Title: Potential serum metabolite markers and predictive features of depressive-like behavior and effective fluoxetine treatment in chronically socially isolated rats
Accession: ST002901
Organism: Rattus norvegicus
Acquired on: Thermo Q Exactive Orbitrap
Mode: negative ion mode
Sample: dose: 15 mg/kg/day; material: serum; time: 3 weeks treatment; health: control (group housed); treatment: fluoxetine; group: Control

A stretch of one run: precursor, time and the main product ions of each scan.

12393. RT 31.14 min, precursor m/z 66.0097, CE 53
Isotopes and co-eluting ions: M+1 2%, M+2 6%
63.6183 6
66.0098 100

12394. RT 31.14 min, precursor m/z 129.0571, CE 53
54.8912 59
63.5200 56
82.9281 56
84.9436 100

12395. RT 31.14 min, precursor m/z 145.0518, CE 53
51.3548 86
55.9668 81
66.3570 100
80.2762 97
81.1231 91
90.5289 94

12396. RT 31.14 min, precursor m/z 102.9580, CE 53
60.5461 74
64.0715 78
67.8661 73
68.9427 100
78.9780 80

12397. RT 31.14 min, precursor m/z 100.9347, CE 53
50.9211 85
51.0154 85
61.9970 100

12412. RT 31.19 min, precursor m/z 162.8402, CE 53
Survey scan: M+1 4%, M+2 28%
51.6464 95
60.0599 77
63.4223 79
90.8551 92
102.7090 90
115.6639 90
162.8403 100

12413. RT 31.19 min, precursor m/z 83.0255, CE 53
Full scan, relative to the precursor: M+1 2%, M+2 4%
64.3855 41
83.0256 100

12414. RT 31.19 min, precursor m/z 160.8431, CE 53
51.2746 35
58.5389 35
60.3669 41
66.3860 40
67.6012 42
112.2143 46
154.7040 45
160.8431 100

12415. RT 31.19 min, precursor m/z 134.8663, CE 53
99.9269 65
134.8667 100

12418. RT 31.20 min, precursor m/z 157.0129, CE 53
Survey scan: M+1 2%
57.1748 76
65.1472 63
71.7535 67
89.0255 100
117.5176 80
125.0485 73
153.6442 89

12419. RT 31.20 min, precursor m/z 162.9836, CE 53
99.9850 96
100.0283 100
157.9442 99

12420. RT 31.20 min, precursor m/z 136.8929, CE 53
58.0756 48
93.0353 100
136.8927 79

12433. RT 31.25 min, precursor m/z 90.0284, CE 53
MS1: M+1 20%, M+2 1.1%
90.0284 100

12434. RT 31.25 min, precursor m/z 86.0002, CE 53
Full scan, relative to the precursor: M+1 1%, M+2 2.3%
66.0634 19
68.4136 22
70.5238 20
73.0115 18
86.0001 100

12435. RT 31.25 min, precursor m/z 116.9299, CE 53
55.7089 12
56.4785 14
64.4712 14
84.4081 14
87.2882 15
99.9269 100
116.9301 57

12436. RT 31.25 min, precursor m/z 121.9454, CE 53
54.3538 15
59.9520 16
61.9883 100
82.5022 17
86.7109 20
106.4974 21

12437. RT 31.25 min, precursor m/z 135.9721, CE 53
52.4533 54
54.4157 45
58.2342 53
58.3017 43
83.4832 52
88.8255 52
91.9729 100
95.8568 47
97.5951 54

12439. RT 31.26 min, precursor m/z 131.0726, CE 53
74.1169 90
77.4671 90
103.4213 100

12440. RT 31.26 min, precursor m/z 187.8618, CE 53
68.8765 92
70.5550 100
78.2305 86

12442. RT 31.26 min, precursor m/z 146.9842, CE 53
54.4101 4
61.9882 100
64.9353 3
70.1022 4
78.7636 4
114.5429 4
123.4900 5

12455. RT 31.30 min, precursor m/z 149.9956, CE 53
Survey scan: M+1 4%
86.9477 70
104.0515 70
106.0059 87
121.8780 84
149.9957 100

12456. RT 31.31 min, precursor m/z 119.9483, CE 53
57.9872 7
61.9882 100
65.0979 7
92.0243 7

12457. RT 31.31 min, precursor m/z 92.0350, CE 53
71.5917 51
92.0354 100

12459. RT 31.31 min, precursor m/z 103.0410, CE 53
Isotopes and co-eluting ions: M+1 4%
64.4708 100
91.9710 99

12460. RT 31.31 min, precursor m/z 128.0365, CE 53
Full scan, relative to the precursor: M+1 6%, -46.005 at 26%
50.6548 70
54.3634 71
56.3200 68
63.6433 74
65.5105 92
75.8626 71
85.5226 87
104.0728 85
123.6835 100

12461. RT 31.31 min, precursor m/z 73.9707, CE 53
50.0147 70
55.5751 76
56.9743 85
58.8794 100
61.1727 97
62.4950 96

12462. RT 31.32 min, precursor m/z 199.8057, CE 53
69.0198 86
75.1022 94
95.0196 91
139.0341 100

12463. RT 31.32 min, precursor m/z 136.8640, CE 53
55.1367 91
64.5883 78
79.6493 87
91.9727 94
125.0977 100

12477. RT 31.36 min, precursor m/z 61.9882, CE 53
61.9883 100

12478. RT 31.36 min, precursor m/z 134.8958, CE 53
73.0174 47
109.1632 52
134.8959 100

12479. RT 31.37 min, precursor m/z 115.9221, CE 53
52.1215 81
56.4632 92
60.5225 77
61.3012 78
63.1536 92
68.0399 78
82.5195 100

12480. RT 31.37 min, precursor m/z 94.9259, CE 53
51.7104 83
53.3190 67
65.4343 75
91.9734 75
94.9258 100

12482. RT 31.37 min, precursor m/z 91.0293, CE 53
56.8613 80
66.3226 91
69.2379 100
71.0938 87
73.6973 92

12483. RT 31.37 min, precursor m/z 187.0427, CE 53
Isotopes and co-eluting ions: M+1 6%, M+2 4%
62.2172 34
62.2407 45
75.3981 45
86.7484 39
115.0222 100
154.3619 44
161.1468 51
174.7982 44

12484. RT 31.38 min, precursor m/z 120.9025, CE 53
52.0023 71
55.8963 73
68.1046 86
78.8657 99
85.3712 98
88.8833 100

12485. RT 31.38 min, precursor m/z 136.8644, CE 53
61.8923 49
70.9249 50
91.9750 71
93.0354 66
99.9270 63
136.8634 100

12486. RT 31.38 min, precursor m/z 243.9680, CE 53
62.9482 44
72.9922 47
99.9269 100
209.2651 49

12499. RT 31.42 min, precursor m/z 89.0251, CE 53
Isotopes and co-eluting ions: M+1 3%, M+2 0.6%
71.0104 1
71.0141 3
87.0094 3
89.0251 100

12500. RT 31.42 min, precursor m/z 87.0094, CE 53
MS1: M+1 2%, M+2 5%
53.7676 95
56.3453 92
65.4766 96
69.2268 100

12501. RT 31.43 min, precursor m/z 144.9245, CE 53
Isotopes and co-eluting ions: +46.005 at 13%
91.9740 100
93.1057 65
106.5153 92
115.0850 77
119.8091 68
127.5852 64

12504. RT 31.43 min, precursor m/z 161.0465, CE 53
50.5661 90
52.7906 93
107.2964 100

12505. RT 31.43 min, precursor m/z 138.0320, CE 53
51.1562 79
51.8409 84
73.8691 84
83.7150 85
84.1228 79
89.5289 100

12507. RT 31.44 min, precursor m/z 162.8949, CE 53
76.0505 82
94.3273 100
126.6200 95

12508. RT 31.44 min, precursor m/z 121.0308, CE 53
60.5716 52
65.1212 59
70.2165 67
79.8344 60
88.3236 60
89.5712 54
116.8254 56
119.1983 67
121.0306 100

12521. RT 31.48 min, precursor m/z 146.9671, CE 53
60.6868 3
61.9883 100
71.7172 3
89.0252 3
128.8664 3
132.1834 3

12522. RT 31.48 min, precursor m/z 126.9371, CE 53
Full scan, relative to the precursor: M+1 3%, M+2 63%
51.8866 76
73.2620 93
73.5325 88
85.1301 85
90.7635 100
108.3891 99
111.0213 94

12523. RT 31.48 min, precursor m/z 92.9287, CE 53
50.4686 43
55.8847 43
59.4806 43
62.2603 49
65.0146 100
92.9286 57

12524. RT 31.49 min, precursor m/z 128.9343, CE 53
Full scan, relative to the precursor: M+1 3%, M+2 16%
61.7461 70
69.4819 93
74.4009 89
75.8173 81
84.9434 100
107.8432 84
110.9160 85
122.4571 79

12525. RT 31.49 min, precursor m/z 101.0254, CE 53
60.9562 78
68.4849 89
72.3082 100
78.0530 76

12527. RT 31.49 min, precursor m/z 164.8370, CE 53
51.8384 60
70.9941 64
77.8906 73
82.8282 74
92.3542 100
107.4197 81
109.0240 73
116.3977 69
131.4396 80

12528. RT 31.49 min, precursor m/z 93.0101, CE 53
62.0775 57
65.0144 77
77.9744 61
93.0104 100

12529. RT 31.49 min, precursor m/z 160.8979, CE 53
55.9531 73
57.1315 57
61.5504 61
72.4755 75
91.4585 64
97.9632 69
109.4829 71
119.7605 78
152.9055 100

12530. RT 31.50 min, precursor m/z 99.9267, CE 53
98.7357 84
99.9273 100

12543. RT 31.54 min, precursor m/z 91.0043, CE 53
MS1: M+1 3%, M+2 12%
50.4190 82
53.5808 93
69.6907 97
73.7643 100
79.3052 94

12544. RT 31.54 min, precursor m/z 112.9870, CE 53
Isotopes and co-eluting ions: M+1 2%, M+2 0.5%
52.2405 15
68.9958 100
69.1326 17
88.3928 17
90.2732 16
96.5893 19
98.9797 18

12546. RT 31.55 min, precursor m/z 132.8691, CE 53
51.2771 56
62.4759 62
132.8690 100

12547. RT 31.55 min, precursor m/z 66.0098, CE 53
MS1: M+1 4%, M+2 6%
53.3996 7
66.0098 100

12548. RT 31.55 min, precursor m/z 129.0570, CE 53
50.8468 77
50.8521 62
57.2810 71
59.5542 74
63.5339 72
70.3128 80
77.5953 74
83.1745 100
102.0573 74
106.0409 95
106.2156 85

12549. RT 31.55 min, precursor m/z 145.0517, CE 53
55.6167 75
56.3144 77
56.8252 72
60.1466 77
63.2430 74
66.9370 89
80.5445 100
85.7006 79
121.7475 94

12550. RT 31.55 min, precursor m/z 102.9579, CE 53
62.4519 85
67.0180 100
70.6222 85
83.1520 88
